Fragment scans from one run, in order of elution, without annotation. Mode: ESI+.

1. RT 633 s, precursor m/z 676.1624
```
> 673.4582,"1000"
> 673.9614,"930"
> 673.7062,"884"
> 447.2960,"841"
> 621.4199,"801"
> 673.1201,"691"
> 563.3748,"658"
> 117.0956,"623"
> 419.2634,"598"
> 672.7841,"591"
> 674.2108,"589"
> 511.3365,"571"
> 482.3151,"560"
> 389.2529,"542"
> 453.2927,"538"
> 438.2890,"508"
> 505.3348,"482"
> 409.2651,"479"
> 157.1272,"464"
> 651.4281,"448"
> 424.2772,"439"
> 482.8185,"428"
> 175.1356,"426"
```

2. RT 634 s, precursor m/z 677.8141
```
> 675.1960,"1000"
> 674.9437,"835"
> 389.2566,"713"
> 424.2748,"658"
> 447.2944,"653"
> 505.3364,"603"
> 675.4454,"596"
> 621.4208,"576"
> 467.3115,"566"
> 395.2509,"563"
> 99.0850,"552"
> 651.4288,"542"
> 409.2687,"528"
> 438.2893,"528"
> 453.2940,"520"
> 675.6927,"498"
> 117.0957,"484"
```

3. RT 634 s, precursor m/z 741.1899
```
> 117.0955,"1000"
> 692.4677,"908"
> 737.5055,"775"
> 461.2989,"715"
> 739.4823,"657"
> 374.2278,"628"
> 721.4931,"613"
> 726.4888,"609"
> 677.7947,"584"
> 721.8215,"561"
> 446.2819,"531"
> 737.8298,"517"
> 439.2833,"507"
> 692.1357,"502"
> 739.2554,"502"
> 447.2968,"495"
> 621.4177,"493"
> 563.3711,"490"
> 723.4897,"485"
> 519.3392,"478"
> 388.2407,"466"
```

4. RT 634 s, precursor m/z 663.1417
```
> 117.0941,"1000"
> 505.3391,"915"
> 447.2893,"903"
> 621.4185,"884"
> 661.4611,"839"
> 433.2788,"825"
> 108.0881,"816"
> 389.2537,"816"
> 563.3787,"813"
> 431.2835,"797"
> 660.4333,"730"
> 175.1376,"728"
> 438.2888,"723"
> 157.1249,"670"
> 99.0850,"663"
> 373.2387,"578"
> 489.3252,"576"
> 157.1077,"567"
> 233.1765,"567"
> 643.7753,"560"
> 402.2576,"557"
> 419.2684,"557"
> 467.3133,"530"
```

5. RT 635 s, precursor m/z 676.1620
```
> 673.7139,"1000"
> 673.9654,"916"
> 673.4568,"697"
> 389.2529,"679"
> 424.2726,"677"
> 563.3790,"669"
> 447.2921,"665"
> 453.2957,"648"
> 117.0953,"642"
> 674.2119,"617"
> 419.2610,"586"
> 673.1228,"525"
> 409.2693,"498"
> 467.3078,"485"
> 505.3362,"485"
> 593.3893,"482"
> 380.2470,"475"
> 672.7953,"471"
> 651.4310,"437"
> 438.2863,"432"
> 175.1364,"425"
> 395.2524,"422"
```

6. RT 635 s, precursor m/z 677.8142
```
> 675.1955,"1000"
> 621.4218,"919"
> 453.2966,"860"
> 117.0957,"753"
> 505.3350,"729"
> 447.2929,"715"
> 482.3149,"708"
> 511.3385,"693"
> 675.6954,"682"
> 675.4481,"625"
> 389.2533,"618"
> 409.2650,"595"
> 424.2748,"577"
> 380.2463,"569"
> 674.9444,"567"
> 563.3800,"551"
> 651.4308,"534"
> 395.2523,"522"
> 438.2924,"521"
> 419.2623,"516"
```

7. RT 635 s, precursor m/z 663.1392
```
> 447.2933,"1000"
> 117.0937,"788"
> 175.1355,"755"
> 505.3383,"724"
> 563.3772,"633"
> 621.4157,"570"
> 489.3226,"544"
> 438.2870,"538"
> 433.2772,"533"
> 409.2691,"527"
> 431.2838,"477"
> 389.2560,"469"
> 380.2489,"465"
> 99.0837,"454"
> 467.3083,"451"
> 460.3035,"438"
> 186.1270,"430"
> 371.2498,"398"
> 375.2376,"390"
> 115.0794,"385"
> 157.1080,"368"
```

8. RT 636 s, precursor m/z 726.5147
```
> 724.9941,"1000"
> 482.3191,"873"
> 723.4927,"767"
> 677.4606,"640"
> 722.9647,"602"
> 117.0944,"569"
> 722.7286,"567"
> 540.3560,"565"
> 707.4842,"560"
> 677.7936,"545"
> 395.2548,"531"
> 707.1472,"520"
> 706.8052,"512"
> 724.5037,"505"
> 447.2946,"486"
> 177.1190,"452"
> 678.1201,"437"
> 724.2776,"419"
> 87.0483,"412"
> 389.2519,"404"
> 115.0777,"398"
> 410.2568,"397"
> 535.3484,"393"
> 453.2853,"383"
> 710.4813,"383"
> 175.1393,"366"
> 99.0857,"365"
> 439.7876,"361"
> 477.3064,"353"
> 723.2273,"338"
> 722.8228,"334"
> 439.2745,"330"
```

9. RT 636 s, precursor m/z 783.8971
```
> 726.4893,"1000"
> 726.1581,"736"
> 726.8282,"671"
> 496.3318,"390"
> 727.1595,"385"
> 467.3105,"347"
> 438.2899,"344"
> 525.3528,"274"
> 409.2739,"262"
> 505.3297,"231"
> 554.3691,"226"
> 447.2922,"218"
> 737.4956,"210"
> 727.4953,"209"
> 389.2563,"194"
> 438.7916,"188"
> 583.3912,"181"
> 380.2493,"180"
> 679.4598,"177"
> 554.8696,"176"
> 621.4158,"175"
> 780.5341,"171"
> 563.3740,"161"
> 740.8268,"158"
> 467.8149,"153"
> 525.8536,"150"
> 496.8338,"135"
> 780.1866,"131"
> 233.1789,"130"
> 175.1360,"127"
> 755.8347,"126"
> 741.1652,"123"
> 99.0839,"121"
> 186.1256,"120"
> 680.4615,"118"
> 755.5194,"114"
```

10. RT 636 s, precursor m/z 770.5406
```
> 741.1730,"1000"
> 755.5098,"877"
> 755.8483,"748"
> 505.3305,"672"
> 756.1834,"575"
> 117.0956,"509"
> 175.1360,"509"
> 740.8332,"479"
> 741.5106,"426"
> 389.2401,"418"
> 768.7679,"415"
> 438.2927,"398"
> 769.0176,"377"
> 679.4584,"376"
> 496.3341,"374"
> 447.2952,"371"
> 726.4953,"371"
> 380.2458,"363"
> 712.1578,"323"
> 711.8193,"315"
> 563.3683,"311"
> 621.4150,"293"
> 677.4587,"288"
> 554.3752,"281"
> 99.0846,"277"
> 726.8267,"266"
> 737.5074,"263"
> 711.4884,"255"
> 677.7908,"252"
> 738.4949,"247"
> 409.2656,"244"
> 545.3622,"239"
> 767.5336,"233"
```

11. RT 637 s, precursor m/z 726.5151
```
> 117.0945,"1000"
> 724.9958,"941"
> 723.4832,"672"
> 157.1254,"668"
> 447.2946,"665"
> 389.2517,"622"
> 175.1371,"620"
> 497.3224,"567"
> 724.2447,"559"
> 677.7908,"538"
> 724.4954,"529"
> 409.2670,"513"
> 453.2958,"503"
> 563.3793,"503"
> 504.3374,"471"
> 711.4792,"467"
> 621.4161,"466"
> 505.3319,"458"
> 584.3840,"458"
> 678.4581,"453"
> 380.2457,"448"
> 99.0854,"441"
> 467.3124,"437"
> 679.4556,"433"
```

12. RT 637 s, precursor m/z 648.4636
```
> 117.0933,"1000"
> 447.2921,"935"
> 438.2887,"866"
> 628.7693,"862"
> 621.4186,"730"
> 175.1366,"721"
> 629.0989,"719"
> 115.0774,"684"
> 505.3319,"656"
> 563.3807,"645"
> 389.2531,"617"
> 409.2664,"537"
> 467.3076,"528"
> 629.4290,"502"
> 313.2017,"498"
> 380.2535,"474"
> 108.0885,"427"
> 87.0477,"389"
> 503.3198,"377"
> 467.8115,"370"
> 157.1251,"362"
> 646.7673,"344"
```

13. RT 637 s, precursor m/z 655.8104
```
> 653.4340,"1000"
> 653.1810,"979"
> 652.9294,"915"
> 653.6825,"486"
> 380.2519,"445"
> 402.2571,"437"
> 460.3035,"431"
> 431.2807,"425"
> 409.2685,"411"
> 489.3232,"407"
> 467.3111,"380"
> 438.2880,"317"
> 652.4431,"311"
> 447.2960,"310"
> 389.2511,"308"
> 433.2775,"303"
> 431.7827,"297"
> 518.3481,"296"
> 117.0939,"292"
> 496.3315,"269"
> 375.2379,"251"
> 373.2395,"242"
> 402.7603,"238"
> 175.1373,"233"
> 351.2258,"228"
> 525.3520,"224"
> 313.2003,"219"
> 652.6915,"209"
> 467.8138,"208"
> 373.7409,"205"
> 438.7920,"199"
> 505.3435,"185"
> 547.3630,"178"
> 344.2233,"172"
> 652.1942,"172"
> 518.8495,"169"
```

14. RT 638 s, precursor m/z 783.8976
```
> 726.4954,"1000"
> 726.1574,"752"
> 726.8282,"580"
> 727.1631,"382"
> 438.2898,"207"
> 496.3313,"206"
> 467.3086,"144"
> 679.4578,"136"
> 505.3401,"134"
> 741.1691,"133"
> 727.4910,"129"
> 554.3708,"123"
> 554.8741,"120"
> 409.2664,"118"
> 389.2556,"108"
> 583.3962,"103"
> 438.7893,"99"
> 755.8408,"98"
> 525.3541,"98"
> 621.4173,"94"
> 99.0840,"93"
> 740.8377,"93"
> 737.5032,"87"
> 186.1287,"87"
> 496.8358,"86"
> 780.1851,"85"
> 447.2891,"81"
> 409.7704,"78"
> 781.1838,"77"
> 780.5203,"75"
> 175.1365,"72"
> 117.0934,"72"
```

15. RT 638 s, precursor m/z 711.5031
```
> 709.9842,"1000"
> 692.4683,"560"
> 117.0947,"454"
> 663.1171,"449"
> 692.1288,"407"
> 707.8094,"368"
> 692.7994,"350"
> 389.2520,"307"
> 709.4741,"288"
> 447.2942,"278"
> 108.0896,"266"
> 708.1534,"256"
> 695.4524,"250"
> 186.1262,"243"
> 417.2610,"242"
> 395.2540,"225"
> 175.1346,"223"
> 709.1656,"217"
> 679.4551,"211"
> 708.4749,"208"
> 563.3805,"199"
> 709.7412,"198"
> 157.1266,"196"
> 496.3338,"192"
> 446.2825,"183"
```

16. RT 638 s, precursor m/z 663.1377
```
> 389.2544,"1000"
> 447.2945,"941"
> 433.2791,"904"
> 563.3810,"870"
> 409.2688,"853"
> 438.2901,"833"
> 431.2830,"786"
> 621.4194,"785"
> 402.2610,"709"
> 491.3228,"688"
> 117.0944,"669"
```

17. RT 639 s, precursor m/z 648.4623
```
> 389.2537,"1000"
> 447.2955,"989"
> 505.3388,"877"
> 563.3817,"793"
> 621.4193,"736"
> 409.2675,"734"
> 117.0960,"716"
> 438.2898,"587"
> 496.3350,"527"
> 331.2115,"520"
> 175.1363,"470"
> 313.2011,"452"
> 380.2497,"427"
> 371.2410,"422"
> 467.3085,"407"
> 645.4283,"396"
> 467.8102,"388"
```

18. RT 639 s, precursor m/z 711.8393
```
> 710.2343,"1000"
> 709.9852,"994"
> 663.1229,"463"
> 709.4833,"397"
> 389.2539,"378"
> 692.4727,"377"
> 117.0939,"372"
> 175.1363,"286"
> 504.3259,"280"
> 186.1269,"266"
> 662.7783,"263"
> 692.1375,"263"
> 563.3790,"262"
> 467.3097,"249"
> 446.2872,"226"
> 663.4536,"224"
> 505.3308,"220"
> 679.4591,"211"
> 431.2776,"207"
> 447.2963,"204"
> 667.4451,"204"
> 621.4163,"200"
> 533.8547,"199"
> 709.7432,"192"
> 504.8282,"191"
> 417.2682,"185"
> 87.0485,"183"
> 405.2460,"182"
```

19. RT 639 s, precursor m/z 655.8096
```
> 653.4366,"1000"
> 653.1790,"868"
> 431.2822,"815"
> 460.3041,"762"
> 652.9363,"761"
> 447.2944,"708"
> 489.3237,"667"
> 402.2630,"663"
> 389.2551,"629"
> 438.2917,"622"
> 380.2506,"621"
> 467.3136,"620"
> 518.3471,"609"
> 117.0947,"603"
> 373.2400,"584"
> 505.3351,"544"
> 433.2788,"542"
> 409.2681,"510"
> 431.7838,"460"
> 652.4478,"445"
> 653.6825,"441"
> 375.2400,"427"
> 409.7712,"396"
> 460.8074,"380"
> 547.3629,"362"
> 438.7920,"342"
> 371.2394,"336"
> 496.3315,"336"
> 525.3515,"319"
> 489.8288,"291"
> 518.8506,"291"
> 351.2273,"284"
> 491.3168,"279"
> 175.1368,"276"
> 313.2018,"266"
> 563.3748,"265"
```

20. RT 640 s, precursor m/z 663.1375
```
> 460.3035,"1000"
> 389.2518,"961"
> 431.2815,"946"
> 505.3329,"902"
> 447.2949,"840"
> 433.2771,"814"
> 489.3199,"786"
> 621.4175,"754"
> 380.2470,"634"
> 563.3779,"626"
```

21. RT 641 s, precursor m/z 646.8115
```
> 447.2935,"1000"
> 621.4184,"723"
> 389.2524,"669"
> 643.4355,"643"
> 563.3788,"625"
> 505.3351,"622"
> 438.2921,"501"
> 175.1374,"475"
> 643.7683,"444"
> 467.3096,"414"
> 117.0958,"378"
> 409.2662,"367"
> 644.1060,"355"
> 644.4390,"347"
> 438.7909,"324"
> 313.2014,"316"
> 525.3531,"314"
> 380.2487,"305"
> 351.2275,"302"
> 467.8113,"282"
> 409.7702,"262"
> 496.8360,"260"
> 496.3287,"251"
> 331.2087,"248"
> 622.4219,"245"
```

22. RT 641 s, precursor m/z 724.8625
```
> 721.4833,"1000"
> 721.8209,"721"
> 721.1504,"698"
> 722.1554,"301"
> 721.2352,"208"
> 409.2679,"188"
> 99.0838,"182"
> 439.2808,"178"
> 447.2912,"174"
> 621.4163,"167"
> 117.0946,"166"
> 505.3364,"165"
> 679.4655,"151"
> 157.1255,"147"
> 563.3781,"145"
> 722.4832,"141"
> 722.7280,"141"
> 721.7330,"141"
> 410.2558,"135"
> 438.2906,"133"
> 468.8039,"132"
> 497.3170,"131"
> 467.3080,"126"
```

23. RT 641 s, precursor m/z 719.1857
```
> 663.1218,"1000"
> 662.7870,"821"
> 697.1397,"739"
> 696.8090,"618"
> 663.4569,"583"
> 697.4780,"509"
> 117.0949,"415"
> 410.2567,"404"
> 439.2806,"396"
> 497.3220,"393"
> 438.2858,"379"
> 717.4766,"364"
> 389.2542,"360"
> 717.1488,"340"
> 409.2661,"326"
> 697.8129,"307"
> 447.2938,"294"
> 526.3469,"292"
> 584.3878,"273"
> 186.1278,"269"
> 467.3153,"267"
> 555.3671,"267"
> 468.2997,"265"
> 496.3332,"264"
> 381.2405,"253"
> 99.0836,"250"
> 175.1375,"246"
> 468.8036,"243"
> 391.2337,"229"
> 497.8199,"225"
> 663.7907,"225"
> 699.9776,"216"
> 716.8082,"204"
> 679.4602,"202"
> 352.2201,"198"
> 388.2421,"193"
```

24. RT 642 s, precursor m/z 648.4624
```
> 645.6793,"1000"
> 447.2927,"989"
> 389.2479,"894"
> 438.2873,"866"
> 505.3339,"864"
> 645.9258,"864"
> 621.4155,"842"
> 563.3735,"823"
> 645.4241,"786"
> 409.2678,"784"
> 467.3087,"772"
> 117.0946,"681"
> 496.3278,"565"
> 525.3522,"526"
> 175.1362,"480"
> 646.1769,"473"
> 380.2463,"464"
```

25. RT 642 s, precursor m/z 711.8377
```
> 710.2318,"1000"
> 709.9778,"597"
> 447.2929,"478"
> 621.4096,"403"
> 380.2476,"396"
> 679.4516,"385"
> 505.3312,"373"
> 446.2837,"354"
> 405.2485,"337"
> 233.1758,"335"
> 175.1358,"331"
> 417.2678,"326"
> 409.2653,"320"
> 475.3051,"315"
> 389.2493,"309"
> 563.3740,"301"
> 533.3419,"295"
> 467.3092,"291"
```

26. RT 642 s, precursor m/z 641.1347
```
> 409.2664,"1000"
> 438.2882,"927"
> 467.3069,"870"
> 389.2524,"739"
> 447.2926,"739"
> 496.3284,"661"
> 380.2459,"557"
> 409.7688,"480"
> 505.3336,"473"
> 438.7877,"455"
> 351.2238,"445"
> 117.0946,"404"
> 175.1351,"398"
> 467.8116,"394"
> 313.1981,"376"
> 496.8335,"363"
> 525.3485,"354"
> 380.7457,"351"
> 621.4160,"315"
> 563.3759,"310"
> 525.8553,"287"
> 371.2396,"286"
> 554.3710,"251"
> 186.1247,"233"
> 233.1773,"219"
> 331.2116,"214"
> 603.4031,"213"
> 157.1066,"212"
> 583.3889,"211"
> 429.2823,"199"
> 390.2539,"188"
> 506.3398,"188"
> 322.2071,"166"
> 342.2167,"166"
> 439.2951,"166"
> 400.2610,"161"
```

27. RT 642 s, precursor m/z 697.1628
```
> 677.4557,"1000"
> 438.2896,"814"
> 678.6938,"756"
> 117.0942,"727"
> 648.4339,"669"
> 678.4539,"625"
> 447.2918,"582"
> 467.3084,"582"
> 677.7811,"564"
> 395.2471,"536"
> 678.9444,"524"
> 677.7119,"521"
> 677.9553,"503"
> 157.1260,"501"
> 621.4155,"501"
> 389.2498,"480"
> 409.2672,"480"
> 648.7744,"440"
> 511.3289,"437"
> 419.2562,"404"
> 99.0841,"402"
> 482.3162,"394"
> 679.4420,"392"
> 651.4205,"376"
```

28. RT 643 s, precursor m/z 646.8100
```
> 447.2903,"1000"
> 389.2510,"886"
> 621.4158,"768"
> 409.2690,"656"
> 563.3721,"645"
> 438.2882,"616"
> 467.3077,"571"
> 496.3301,"537"
> 505.3318,"527"
> 117.0949,"478"
> 371.2398,"383"
> 438.7919,"367"
> 525.3502,"341"
> 380.2481,"337"
> 622.4160,"317"
> 175.1343,"313"
> 467.8086,"305"
> 186.1255,"304"
> 643.7723,"294"
> 554.3718,"280"
> 331.2085,"268"
> 313.1996,"260"
```

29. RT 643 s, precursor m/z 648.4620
```
> 645.6764,"1000"
> 645.9272,"797"
> 645.4241,"679"
> 646.1754,"547"
> 447.2929,"420"
> 621.4169,"373"
> 563.3743,"367"
> 389.2520,"330"
> 505.3347,"311"
> 438.2888,"308"
> 467.3098,"307"
> 496.3304,"306"
> 409.2668,"259"
> 117.0948,"253"
> 646.4265,"208"
> 380.2456,"207"
> 351.2260,"196"
```

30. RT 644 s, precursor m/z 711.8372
```
> 710.2319,"1000"
> 447.2923,"617"
> 709.9803,"600"
> 679.4536,"589"
> 446.2845,"525"
> 563.3751,"473"
> 475.3085,"463"
> 417.2620,"462"
> 621.4149,"460"
> 504.3274,"416"
> 389.2477,"405"
> 505.3374,"403"
> 533.3498,"379"
> 438.2889,"371"
```

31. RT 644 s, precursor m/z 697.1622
```
> 453.2886,"1000"
> 447.2907,"971"
> 679.4585,"921"
> 175.1359,"895"
> 395.2509,"834"
> 563.3804,"830"
> 621.4169,"821"
> 505.3314,"798"
> 482.3113,"791"
> 648.4367,"781"
> 389.2551,"707"
> 117.0942,"687"
> 540.3592,"655"
> 677.4510,"645"
> 409.2692,"600"
> 651.4208,"593"
> 438.2859,"563"
> 361.2206,"543"
> 453.7886,"511"
> 677.9630,"507"
```

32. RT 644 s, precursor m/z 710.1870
```
> 706.8083,"1000"
> 707.1423,"661"
> 706.4709,"558"
> 505.3320,"428"
> 707.4754,"396"
> 475.3062,"374"
> 621.4172,"331"
> 562.3715,"310"
> 563.3735,"306"
> 446.2789,"305"
> 504.3292,"293"
> 389.2542,"273"
> 679.4540,"273"
> 117.0939,"271"
> 447.2884,"270"
> 388.2423,"260"
> 496.3279,"235"
> 438.7879,"218"
> 417.2639,"211"
> 409.2681,"208"
> 695.4554,"203"
> 405.2451,"194"
> 380.2480,"190"
```

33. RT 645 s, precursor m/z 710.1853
```
> 706.8080,"1000"
> 707.1448,"705"
> 706.4752,"501"
> 707.4749,"394"
> 438.2864,"336"
> 380.2485,"324"
> 389.2518,"298"
> 621.4191,"296"
> 447.2908,"271"
> 446.2847,"264"
> 679.4537,"243"
> 117.0943,"241"
> 475.3069,"240"
> 505.3345,"235"
> 504.8283,"235"
> 563.3732,"234"
> 504.3251,"227"
> 467.3090,"222"
> 405.2463,"203"
> 533.3484,"190"
> 496.3262,"187"
> 707.8079,"184"
> 388.2416,"177"
```

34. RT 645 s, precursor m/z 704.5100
```
> 648.4432,"1000"
> 648.1074,"866"
> 648.7779,"644"
> 417.2650,"493"
> 447.2890,"446"
> 702.4681,"440"
> 682.4659,"391"
> 380.2459,"388"
> 446.2852,"386"
> 475.3069,"358"
> 388.2440,"345"
> 682.1340,"328"
> 533.3497,"328"
> 389.2522,"322"
> 504.3304,"317"
> 405.2449,"312"
> 438.2919,"303"
> 649.1071,"297"
> 409.2694,"297"
> 562.3640,"293"
> 467.3127,"291"
> 505.3319,"289"
> 496.3333,"272"
> 702.8029,"254"
> 701.2135,"242"
> 621.4088,"224"
> 688.7169,"223"
> 525.3517,"220"
> 702.1172,"217"
> 563.3772,"211"
> 359.2185,"205"
> 186.1261,"202"
> 496.8318,"201"
> 175.1345,"199"
> 467.8123,"197"
> 371.2428,"192"
```

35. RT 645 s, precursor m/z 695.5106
```
> 692.4694,"1000"
> 692.1327,"719"
> 447.2901,"601"
> 424.2757,"592"
> 505.3336,"543"
> 482.3140,"531"
> 679.4551,"515"
> 395.2532,"480"
> 117.0962,"477"
> 693.4604,"467"
> 693.2065,"459"
> 453.2973,"451"
> 563.3722,"437"
> 621.4185,"431"
> 692.8041,"393"
> 175.1356,"391"
> 419.2636,"381"
> 648.1098,"366"
> 233.1784,"365"
> 409.2692,"362"
> 380.2536,"354"
> 511.3384,"351"
> 438.2891,"343"
> 693.1329,"325"
> 648.7787,"321"
> 692.9574,"321"
> 651.4224,"319"
> 648.4372,"317"
> 677.4548,"314"
> 389.2497,"296"
```

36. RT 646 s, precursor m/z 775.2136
```
> 697.1409,"1000"
> 467.3081,"697"
> 697.4776,"671"
> 409.2677,"669"
> 696.8107,"652"
> 438.2929,"587"
> 389.2525,"547"
> 380.2458,"535"
> 711.8213,"520"
> 760.1794,"520"
> 496.3275,"472"
> 760.5104,"463"
> 371.2437,"439"
> 554.3738,"435"
> 525.8519,"415"
> 186.1270,"409"
> 726.8242,"388"
> 712.1451,"376"
> 447.2927,"374"
> 496.8372,"372"
> 525.3542,"362"
> 563.3715,"360"
> 117.0952,"356"
> 483.2994,"348"
> 583.3937,"342"
> 737.5110,"329"
> 99.0842,"325"
> 549.3619,"323"
> 726.4969,"317"
> 697.8134,"307"
> 467.8170,"305"
> 438.7805,"283"
> 648.1086,"280"
> 711.4659,"274"
```

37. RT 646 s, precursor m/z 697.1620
```
> 679.4553,"1000"
> 447.2919,"879"
> 424.2724,"861"
> 453.2961,"722"
> 505.3337,"682"
> 438.2866,"674"
> 380.2466,"673"
> 482.3161,"666"
> 389.2490,"616"
```

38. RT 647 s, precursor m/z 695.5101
```
> 692.4686,"1000"
> 693.2092,"990"
> 424.2753,"928"
> 467.3098,"876"
> 505.3359,"788"
> 447.2954,"760"
> 453.2912,"708"
> 389.2548,"699"
> 679.4541,"690"
> 693.4542,"667"
> 511.3327,"658"
> 692.1300,"618"
> 563.3734,"554"
> 395.2495,"553"
> 540.3561,"523"
> 621.4225,"523"
> 648.1116,"517"
> 380.2449,"514"
> 496.3321,"510"
> 482.3120,"497"
> 692.9539,"478"
> 438.2889,"474"
> 117.0940,"460"
> 366.2288,"453"
> 569.8791,"442"
> 438.7906,"441"
```

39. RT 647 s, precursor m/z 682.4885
```
> 678.9492,"1000"
> 679.4559,"872"
> 680.9680,"737"
> 680.4624,"702"
> 679.1989,"657"
> 680.7167,"645"
> 662.7817,"495"
> 505.3285,"357"
> 447.2886,"311"
> 663.1166,"293"
> 563.3726,"267"
> 667.4438,"265"
> 489.3182,"249"
> 663.4556,"247"
> 438.2857,"245"
> 678.6957,"245"
> 233.1779,"236"
> 433.2719,"236"
> 117.0949,"223"
> 667.6917,"213"
> 607.3984,"201"
> 313.2054,"194"
> 371.2411,"191"
> 667.9382,"185"
> 157.1259,"182"
> 621.4255,"182"
> 99.0843,"179"
> 663.7856,"171"
> 389.2484,"169"
> 564.3774,"167"
> 665.4405,"166"
```

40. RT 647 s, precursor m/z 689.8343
```
> 482.3152,"1000"
> 424.2729,"922"
> 389.2514,"814"
> 453.2946,"802"
> 409.2656,"700"
> 438.2892,"699"
> 380.2463,"680"
> 395.2534,"633"
> 511.3385,"629"
> 117.0950,"592"
> 540.3583,"582"
> 489.3270,"546"
> 496.3325,"542"
> 467.3058,"541"
> 525.3516,"534"
> 648.4492,"531"
> 447.2935,"504"
> 395.7575,"498"
> 453.7978,"489"
> 402.2623,"483"
> 648.1108,"460"
> 482.8151,"449"
> 424.7764,"446"
> 157.1245,"444"
> 569.3756,"441"
> 419.2616,"437"
> 477.3016,"397"
> 621.4200,"393"
> 511.8375,"387"
> 663.4553,"365"
> 361.2205,"358"
> 366.2318,"357"
> 438.7881,"354"
> 505.3418,"341"
> 667.7881,"329"
> 496.8335,"319"
```

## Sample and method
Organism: Mus musculus
Instrument: impact
Sample: material: feces; extract: 50% methanol; infection phase: post; latitude and longitude as deposited: 32.84 N, 117.26 W; time: day 7 post-infection; health: healthy; method: LC-MS C18 positive ESI, maXis Impact; treatment: uninfected control
Accession: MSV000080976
